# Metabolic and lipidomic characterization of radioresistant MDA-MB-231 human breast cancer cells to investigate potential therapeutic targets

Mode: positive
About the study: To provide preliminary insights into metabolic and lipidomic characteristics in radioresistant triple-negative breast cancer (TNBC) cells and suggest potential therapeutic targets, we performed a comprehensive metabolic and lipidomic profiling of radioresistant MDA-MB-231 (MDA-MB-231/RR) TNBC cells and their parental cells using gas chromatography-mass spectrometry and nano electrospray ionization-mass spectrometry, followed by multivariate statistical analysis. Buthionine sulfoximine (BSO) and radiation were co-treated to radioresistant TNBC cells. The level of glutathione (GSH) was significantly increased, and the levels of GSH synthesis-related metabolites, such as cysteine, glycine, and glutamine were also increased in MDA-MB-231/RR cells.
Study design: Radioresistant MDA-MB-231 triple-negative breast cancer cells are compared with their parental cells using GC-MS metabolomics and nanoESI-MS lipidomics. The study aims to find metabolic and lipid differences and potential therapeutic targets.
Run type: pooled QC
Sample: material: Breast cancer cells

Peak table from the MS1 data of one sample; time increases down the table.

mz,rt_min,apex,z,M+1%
1040.3,1.68,1.3e4,-,-
731.3,1.68,1.3e4,-,-
707.2,1.68,1.2e4,-,-
638.3,1.68,1.1e4,-,-
610.1,1.68,2.3e4,-,-
564.3,1.68,2.1e4,-,-
806.5,1.68,1.8e4,-,-
833.7,1.68,1.8e4,-,-
827.3,1.68,1.3e4,-,-
841.2,1.68,1.2e4,-,-
657.4,1.68,1.1e4,-,-
644.8,1.68,1.1e4,-,-
1081.7,1.68,1.1e4,-,-
595.5,1.68,2.4e4,-,-
823.2,1.68,2.1e4,1,83
798.9,1.68,1.8e4,-,-
830.2,1.68,1.5e4,-,-
565.0,1.68,1.4e4,-,-
641.6,1.68,1.4e4,-,-
565.4,1.68,1.3e4,-,-
566.5,1.68,1.2e4,-,-
1070.0,1.68,1.2e4,-,-
580.7,1.68,1.2e4,-,-
807.8,1.68,1.2e4,-,-
921.3,1.68,1.1e4,1,80
676.6,1.68,1.1e4,-,-
815.1,1.69,2.3e4,-,-
575.9,1.69,1.9e4,-,-
812.5,1.69,1.8e4,-,-
692.9,1.69,1.5e4,-,-
706.8,1.69,1.4e4,-,-
960.0,1.69,1.3e4,-,-
616.5,1.69,1.3e4,-,-
678.3,1.69,1.3e4,-,-
768.0,1.69,1.2e4,-,-
1026.3,1.69,1.2e4,-,-
767.5,1.69,1.1e4,-,-
777.6,1.69,1.1e4,-,-
817.6,1.69,2.3e4,-,-
623.0,1.69,2.1e4,-,-
